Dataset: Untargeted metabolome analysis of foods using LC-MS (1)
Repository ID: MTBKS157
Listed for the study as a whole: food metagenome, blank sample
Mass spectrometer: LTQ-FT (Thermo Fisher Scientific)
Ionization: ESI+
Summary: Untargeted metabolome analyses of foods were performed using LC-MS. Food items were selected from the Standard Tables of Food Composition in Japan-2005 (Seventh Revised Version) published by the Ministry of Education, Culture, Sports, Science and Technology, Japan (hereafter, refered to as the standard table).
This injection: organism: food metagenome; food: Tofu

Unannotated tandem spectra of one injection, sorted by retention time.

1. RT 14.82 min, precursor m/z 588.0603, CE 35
Product m/z	relative abundance
544.118	100
426.012	32
382.148	14
407.981	8
425.323	7
407.071	4
306.060	4
396.016	4
569.109	3
364.073	2

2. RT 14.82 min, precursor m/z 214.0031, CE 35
Product m/z	relative abundance
172.868	100

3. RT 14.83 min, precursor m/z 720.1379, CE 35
Product m/z	relative abundance
557.131	100
407.091	54
639.889	29
558.240	21
659.230	18
348.108	18
629.089	17
437.076	17
226.907	16
529.573	15
540.325	12
377.854	10
408.053	10
601.328	8

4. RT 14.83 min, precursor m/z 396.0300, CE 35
Product m/z	relative abundance
276.084	100
306.023	55
378.122	31
336.093	15
336.998	8
233.954	6
363.749	5
355.251	4
283.753	4
338.032	3
265.298	3
359.984	3
264.229	2
184.962	2

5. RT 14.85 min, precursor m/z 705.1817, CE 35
Product m/z	relative abundance
543.264	100

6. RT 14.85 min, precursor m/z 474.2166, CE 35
Product m/z	relative abundance
311.767	100
293.896	63
437.954	49
430.198	40
420.001	38
393.850	30
324.908	20
299.958	19
345.234	18
432.924	16
252.991	15
289.045	13
248.270	11
385.132	10

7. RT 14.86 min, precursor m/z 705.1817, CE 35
Product m/z	relative abundance
544.252	100
545.301	77
543.361	48
573.402	2

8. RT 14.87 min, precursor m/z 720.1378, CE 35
Product m/z	relative abundance
558.190	100
557.298	80
406.920	54
538.920	35
587.064	26
661.902	22
408.105	22
684.165	20
677.993	18
702.129	17
540.311	17
358.384	15
427.147	14
586.287	14

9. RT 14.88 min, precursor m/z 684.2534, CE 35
Product m/z	relative abundance
504.774	100
486.801	85
325.002	45
341.901	16
468.860	8
664.248	6
487.440	5
539.937	4
528.518	4
355.056	3
505.605	3
522.036	3
474.178	3
648.757	2

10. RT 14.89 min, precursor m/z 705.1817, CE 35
Product m/z	relative abundance
543.260	100

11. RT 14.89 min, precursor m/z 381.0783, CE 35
Product m/z	relative abundance
363.661	100
338.080	39
311.843	33
201.125	29
219.047	25
356.857	23
365.217	19
341.083	18
248.024	15
336.310	13
263.170	11
301.341	10
354.036	9
364.368	8

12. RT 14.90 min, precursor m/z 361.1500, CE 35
Product m/z	relative abundance
280.087	100
325.940	38
343.935	24
343.046	16
325.120	11
264.170	8
271.139	7
290.138	6
144.831	5
250.095	4
220.164	4
163.011	4
337.110	2

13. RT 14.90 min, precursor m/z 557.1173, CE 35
Product m/z	relative abundance
395.091	100
377.117	52
539.303	50
359.136	32
274.966	22
304.839	14
538.538	12
467.221	11
365.384	10
335.123	8
341.028	6
297.039	5
316.951	5
436.969	5

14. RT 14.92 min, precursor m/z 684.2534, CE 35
Product m/z	relative abundance
486.721	100
504.963	66
325.136	11
481.041	9
322.275	6
602.876	6
343.210	6
664.828	5
666.217	4
579.169	4
341.718	4
667.499	3
616.871	3
504.087	3

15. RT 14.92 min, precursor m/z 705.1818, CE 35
Product m/z	relative abundance
543.292	100

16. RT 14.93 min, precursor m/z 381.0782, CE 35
Product m/z	relative abundance
284.333	100
364.357	94
372.945	78
365.247	76
335.769	72
337.967	62
310.323	60
220.184	57
253.275	52
291.826	39
337.199	29
266.126	26
201.158	25
319.981	23

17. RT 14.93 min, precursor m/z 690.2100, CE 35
Product m/z	relative abundance
527.225	100
528.346	70

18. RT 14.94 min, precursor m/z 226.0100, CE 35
Product m/z	relative abundance
207.938	100
184.862	32
208.791	24
182.236	19
183.205	16
195.087	14
147.040	12
145.075	11
194.139	9
180.979	7
128.113	6
166.950	6
104.925	5
179.987	4

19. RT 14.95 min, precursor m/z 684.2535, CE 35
Product m/z	relative abundance
504.825	100
486.824	99
325.073	29
503.737	17
666.227	7
609.782	5
646.198	5
367.091	5
521.124	2

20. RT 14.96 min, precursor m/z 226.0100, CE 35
Product m/z	relative abundance
208.141	100
184.891	68
182.038	50
208.942	46
119.961	26
94.898	22
156.114	18
210.043	14
100.077	10
217.168	9
180.077	7
207.192	6
81.879	6
196.150	5

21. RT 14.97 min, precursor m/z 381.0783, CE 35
Product m/z	relative abundance
219.122	100
337.826	63
335.943	60
200.792	44
359.163	38
357.705	29
201.982	28
364.154	27
321.119	20
277.074	20
325.251	19
220.147	18
225.824	17
346.214	13

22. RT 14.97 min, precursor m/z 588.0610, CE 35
Product m/z	relative abundance
427.119	100
409.109	69
396.971	31
366.923	26
306.999	26
571.015	23
276.994	18
426.478	16
390.980	14
336.771	13
545.185	10
529.144	9
303.046	5
544.383	4

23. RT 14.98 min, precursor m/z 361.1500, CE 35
Product m/z	relative abundance
280.041	100
326.011	33
344.076	20
343.264	13
325.377	11
271.219	10
144.816	6
307.791	5
351.971	4
174.043	3
289.987	3
250.194	3
278.061	2
219.995	2

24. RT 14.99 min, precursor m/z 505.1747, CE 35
Product m/z	relative abundance
486.883	100
325.042	23
324.135	23
407.113	16
342.372	13
306.850	10
488.134	10
343.186	8
371.078	8
469.205	7
463.867	6
467.436	6
270.948	5
456.392	4

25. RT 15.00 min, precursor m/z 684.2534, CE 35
Product m/z	relative abundance
505.556	100
487.751	92
386.033	47
291.082	37
649.258	34
326.003	29
341.002	27
667.179	22
324.123	19
550.838	18
650.002	17
543.396	15
506.234	15
640.816	14

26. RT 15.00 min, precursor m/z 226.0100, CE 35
Product m/z	relative abundance
207.971	100
209.025	76
184.824	52
205.229	48
182.079	34
202.992	25
207.227	18
196.001	15
105.049	15
155.088	13
99.906	10
144.026	8
163.809	7
140.133	7

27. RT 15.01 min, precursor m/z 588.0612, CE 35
Product m/z	relative abundance
427.052	100
409.128	48
397.053	37
307.031	26
391.021	25
366.945	21
571.105	20
336.889	12
276.929	8
545.104	7
373.061	5
305.193	5
529.085	4
544.245	3

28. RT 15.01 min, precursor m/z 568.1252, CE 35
Product m/z	relative abundance
524.152	100
486.566	75
550.399	59
396.683	53
522.289	30
488.098	25
380.267	14
392.019	11
314.917	10
533.373	9
388.410	9
405.008	8
548.696	7
468.004	7

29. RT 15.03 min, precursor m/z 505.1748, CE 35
Product m/z	relative abundance
486.899	100
342.812	44
324.905	40
407.023	22
323.927	21
307.013	20
474.956	17
162.960	14
358.284	13
313.089	12
323.035	10
461.049	8
485.161	7
376.230	7

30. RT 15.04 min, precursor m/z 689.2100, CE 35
Product m/z	relative abundance
527.271	100
509.405	2

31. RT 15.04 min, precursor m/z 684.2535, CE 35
Product m/z	relative abundance
487.792	100
504.918	84
506.019	15
326.079	13

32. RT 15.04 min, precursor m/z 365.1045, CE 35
Product m/z	relative abundance
203.063	100
184.962	71
347.157	4
234.999	3

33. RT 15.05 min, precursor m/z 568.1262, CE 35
Product m/z	relative abundance
524.161	100
532.080	52
405.212	30
550.682	22
351.000	21
373.819	15
464.182	13
365.042	12
381.405	9
481.177	9
463.106	8
448.356	7
198.951	5
278.922	5

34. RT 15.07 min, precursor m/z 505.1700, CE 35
Product m/z	relative abundance
486.919	100
324.790	62
342.961	32
413.162	18
424.877	9
361.871	7
306.989	7
162.964	6
376.376	5
407.162	4
364.914	4
401.145	3
374.821	3
453.242	3

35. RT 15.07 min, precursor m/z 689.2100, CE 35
Product m/z	relative abundance
527.317	100

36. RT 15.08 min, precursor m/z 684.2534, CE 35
Product m/z	relative abundance
505.553	100
487.940	97
498.116	41
611.804	37
640.923	30
525.102	27
492.968	25
669.606	20
543.071	11
587.025	10
279.086	10
326.129	9
370.451	8
283.738	7

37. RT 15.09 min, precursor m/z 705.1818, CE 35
Product m/z	relative abundance
543.232	100
544.293	41

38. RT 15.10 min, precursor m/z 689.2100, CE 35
Product m/z	relative abundance
527.247	100

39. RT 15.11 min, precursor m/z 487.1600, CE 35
Product m/z	relative abundance
324.964	100
162.926	25
376.065	11
307.060	10
397.022	7
468.687	6
381.770	4
428.064	4
458.122	4
437.764	2
232.063	2

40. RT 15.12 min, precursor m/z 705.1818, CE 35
Product m/z	relative abundance
543.201	100
544.145	24

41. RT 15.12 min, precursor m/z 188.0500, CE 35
Product m/z	relative abundance
169.956	100

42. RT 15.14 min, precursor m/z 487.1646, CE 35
Product m/z	relative abundance
324.961	100
162.820	17
253.028	14
396.898	7
324.297	5
353.079	4
386.920	3
290.812	3
450.722	3
289.087	2
307.236	2
441.325	2

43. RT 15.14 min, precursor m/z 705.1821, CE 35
Product m/z	relative abundance
543.229	100
544.298	23

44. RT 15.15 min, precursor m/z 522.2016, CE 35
Product m/z	relative abundance
342.848	100
504.278	52
324.900	40
505.069	15
486.725	11
448.958	6
180.938	5
341.820	5
463.067	5
375.783	4
359.249	4
377.786	4
162.804	3
388.962	2

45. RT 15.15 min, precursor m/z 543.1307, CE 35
Product m/z	relative abundance
381.161	100
446.675	6

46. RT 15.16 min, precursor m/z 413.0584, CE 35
Product m/z	relative abundance
395.134	100
225.947	87
301.322	73
367.183	43
306.980	39
369.118	38
406.432	29
304.805	23
376.929	19
361.155	12
353.167	11
316.695	10
332.067	7
176.800	7

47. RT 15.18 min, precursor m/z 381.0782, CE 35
Product m/z	relative abundance
219.078	100
200.991	71
362.893	51
371.740	20
337.096	17
334.887	12
260.894	9
340.006	8
344.952	8
276.938	6
322.250	5
244.929	4
273.088	4
125.937	4

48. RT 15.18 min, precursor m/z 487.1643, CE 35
Product m/z	relative abundance
324.902	100
162.930	26
288.923	8
422.260	6
427.176	6
270.907	5
396.825	5
353.857	5
468.724	5
433.054	4
462.217	3

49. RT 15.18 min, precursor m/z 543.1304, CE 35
Product m/z	relative abundance
381.184	100
524.573	8
363.087	5
390.279	3

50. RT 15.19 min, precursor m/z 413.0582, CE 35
Product m/z	relative abundance
367.043	100
395.082	72
225.990	69
301.166	48
322.262	44
307.227	37
247.002	37
377.076	35
336.898	29
349.217	26
305.854	25
325.064	24
352.970	22
265.022	15

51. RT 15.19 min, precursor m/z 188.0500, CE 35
Product m/z	relative abundance
169.935	100

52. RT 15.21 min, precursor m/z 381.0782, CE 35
Product m/z	relative abundance
219.017	100
200.972	92
337.098	63
362.919	39
364.324	20
344.965	13
332.384	13
239.197	13
318.998	12
249.023	12
362.056	11
217.969	10
291.085	8
183.045	7

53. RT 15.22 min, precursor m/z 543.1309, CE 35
Product m/z	relative abundance
381.116	100
525.469	2

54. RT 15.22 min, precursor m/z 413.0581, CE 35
Product m/z	relative abundance
226.118	100
306.920	57
367.200	54
395.133	53
325.099	44
349.046	43
332.692	41
305.120	39
394.421	34
368.214	33
301.300	31
292.963	24
337.126	18
241.171	18

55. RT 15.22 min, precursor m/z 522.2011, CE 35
Product m/z	relative abundance
342.985	100
324.909	62
504.704	55
342.339	23
486.925	16
501.564	9
430.292	8
477.927	7
271.061	7
410.156	6
383.230	6
393.404	6
502.268	6
503.587	5

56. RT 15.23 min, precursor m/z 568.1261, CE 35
Product m/z	relative abundance
524.218	100
424.307	34
463.082	33
531.480	31
529.986	30
508.405	15
406.272	13

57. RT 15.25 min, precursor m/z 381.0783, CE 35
Product m/z	relative abundance
201.011	100
219.051	76
362.656	47
336.927	33
363.328	33
335.411	15
284.210	12
184.984	11
371.899	9
352.293	8
297.042	6
364.122	5
277.192	5
136.002	5

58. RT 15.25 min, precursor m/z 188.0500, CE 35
Product m/z	relative abundance
169.942	100

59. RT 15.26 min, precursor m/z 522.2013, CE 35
Product m/z	relative abundance
342.955	100
505.051	56
325.000	44
342.241	26
504.413	14
433.292	10
502.293	8
306.872	6
162.900	6
460.107	4
451.001	4
421.094	4
254.108	4
393.181	4

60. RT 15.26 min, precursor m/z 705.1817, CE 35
Product m/z	relative abundance
545.287	100
544.371	72
543.270	31
686.593	9
364.187	4

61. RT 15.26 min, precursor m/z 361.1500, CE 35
Product m/z	relative abundance
280.042	100
325.827	42
268.915	5
289.916	5
271.117	5
144.927	4
173.897	4
127.022	3
308.139	3
274.979	3
198.908	3
271.821	2
344.359	2
342.408	2

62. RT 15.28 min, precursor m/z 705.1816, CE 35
Product m/z	relative abundance
543.154	100

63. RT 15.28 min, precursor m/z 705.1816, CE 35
Product m/z	relative abundance
544.204	100
545.239	74
543.187	45
644.108	6

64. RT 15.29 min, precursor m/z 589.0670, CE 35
Product m/z	relative abundance
427.080	100
409.095	38
307.019	31
396.764	27
367.175	24
391.018	22
571.236	15
277.078	14
545.215	9
337.093	9
319.201	6
378.813	5
552.957	4
336.396	3

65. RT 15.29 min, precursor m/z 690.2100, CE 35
Product m/z	relative abundance
527.293	100
528.234	41
509.176	3

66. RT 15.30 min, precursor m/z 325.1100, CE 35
Product m/z	relative abundance
268.119	100
269.234	32

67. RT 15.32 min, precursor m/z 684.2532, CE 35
Product m/z	relative abundance
504.977	100
486.785	96
324.719	60
504.280	37
342.745	26
192.821	23
502.321	13
490.075	12
492.177	10
492.963	10
536.924	10
252.018	7
428.699	7
648.577	6

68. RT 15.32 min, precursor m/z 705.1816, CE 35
Product m/z	relative abundance
543.212	100

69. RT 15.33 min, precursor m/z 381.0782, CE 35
Product m/z	relative abundance
374.140	100
321.974	94
248.276	67
364.052	50
220.231	49
284.103	44
319.844	32
218.948	25
340.891	21
195.186	15
200.936	15
337.244	14
310.333	9

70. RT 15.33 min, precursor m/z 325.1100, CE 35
Product m/z	relative abundance
269.272	100
268.236	80
162.902	7
306.831	5
144.908	4
212.939	3
277.051	3

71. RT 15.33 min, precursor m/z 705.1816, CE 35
Product m/z	relative abundance
545.322	100
544.258	83
543.229	50
671.018	3

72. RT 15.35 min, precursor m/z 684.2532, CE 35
Product m/z	relative abundance
504.696	100
486.832	82
324.718	28
429.436	20
505.469	8
637.468	6
492.321	4
549.879	4
245.241	4
341.400	3
516.871	3

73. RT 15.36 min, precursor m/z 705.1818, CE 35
Product m/z	relative abundance
543.208	100

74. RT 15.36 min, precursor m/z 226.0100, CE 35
Product m/z	relative abundance
184.965	100
208.103	77
140.026	72
198.154	70
181.802	64
150.927	45
143.860	36
192.003	31
170.141	30
98.856	19
105.034	18
165.977	11
209.222	10
180.194	6

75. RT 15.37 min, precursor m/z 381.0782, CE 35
Product m/z	relative abundance
364.156	100
336.087	44
372.660	39
219.924	34
337.867	33
284.743	27
278.175	24
193.023	23
247.904	19
252.980	18
200.970	17
346.179	13
221.201	12
259.747	10

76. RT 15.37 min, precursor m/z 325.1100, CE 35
Product m/z	relative abundance
268.176	100
269.191	39
212.056	4

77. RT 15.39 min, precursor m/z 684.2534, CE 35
Product m/z	relative abundance
504.944	100
324.933	60
666.268	27
647.958	17
429.260	15
497.128	13
355.325	7
425.803	5

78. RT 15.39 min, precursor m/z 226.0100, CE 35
Product m/z	relative abundance
184.927	100
213.999	77
195.190	53
139.815	35
208.240	32
163.798	21
209.051	13
196.009	13

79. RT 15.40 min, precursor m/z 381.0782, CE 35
Product m/z	relative abundance
364.268	100
338.237	70
336.887	60
220.108	58
278.051	43
319.775	42
201.029	33
195.144	23
346.115	22
277.185	21
372.685	17
246.892	13
218.813	9
163.840	9

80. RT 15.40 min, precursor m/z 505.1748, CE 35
Product m/z	relative abundance
487.583	100
486.341	69
343.987	56
442.339	50
426.192	34
324.694	34
372.178	32
342.870	32
464.970	23
488.300	22
446.289	17
469.688	17
359.105	13
467.821	11

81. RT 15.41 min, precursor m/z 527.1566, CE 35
Product m/z	relative abundance
365.187	100
509.298	7
347.100	5
481.058	3
428.671	3

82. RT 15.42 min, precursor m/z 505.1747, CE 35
Product m/z	relative abundance
324.801	100
342.894	62
487.154	57
486.255	27
376.135	21
469.182	18
434.676	12
374.908	12
406.845	11
162.855	10
281.336	6
383.280	6
443.038	5
373.850	5

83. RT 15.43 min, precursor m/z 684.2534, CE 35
Product m/z	relative abundance
487.902	100
580.964	50
504.745	49
505.971	39
295.286	26
325.026	22
551.007	21
429.958	21
486.492	19
492.917	14
612.831	13
326.007	12
598.100	12
548.061	11

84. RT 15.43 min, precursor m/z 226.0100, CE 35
Product m/z	relative abundance
208.020	100
185.014	91
208.976	42
202.912	41
181.947	35
166.045	23
189.971	21
151.874	20
169.098	19
211.199	18
91.050	18
142.910	15
217.015	14
191.009	8

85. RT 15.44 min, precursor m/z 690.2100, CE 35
Product m/z	relative abundance
527.247	100
528.218	71

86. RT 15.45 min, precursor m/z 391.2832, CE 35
Product m/z	relative abundance
373.746	100
148.862	76
279.921	46
332.120	36
150.137	25
278.841	23
383.153	16
301.843	14
356.245	13
347.253	8
348.032	7
330.008	6
386.699	6
351.114	5

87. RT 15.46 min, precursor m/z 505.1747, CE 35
Product m/z	relative abundance
342.889	100
487.061	73
325.137	65
162.939	50
461.372	36
416.942	24
306.029	24
355.059	19
466.745	16
436.903	14
475.140	12
486.145	9
439.164	8

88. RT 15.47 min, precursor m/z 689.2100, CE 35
Product m/z	relative abundance
527.224	100

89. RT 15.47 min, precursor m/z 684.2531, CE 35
Product m/z	relative abundance
493.012	100
486.982	75
504.800	71
540.169	51
503.969	39
325.123	35
269.166	28

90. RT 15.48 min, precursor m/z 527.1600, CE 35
Product m/z	relative abundance
365.226	100
346.953	5
467.200	5
508.143	3
317.156	2

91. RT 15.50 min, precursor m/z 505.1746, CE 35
Product m/z	relative abundance
486.888	100
324.876	86
453.210	17
383.221	14
385.154	10
423.696	10
419.330	10
333.270	8
303.168	7
445.145	6
323.997	5
401.003	5
162.802	4
410.290	3
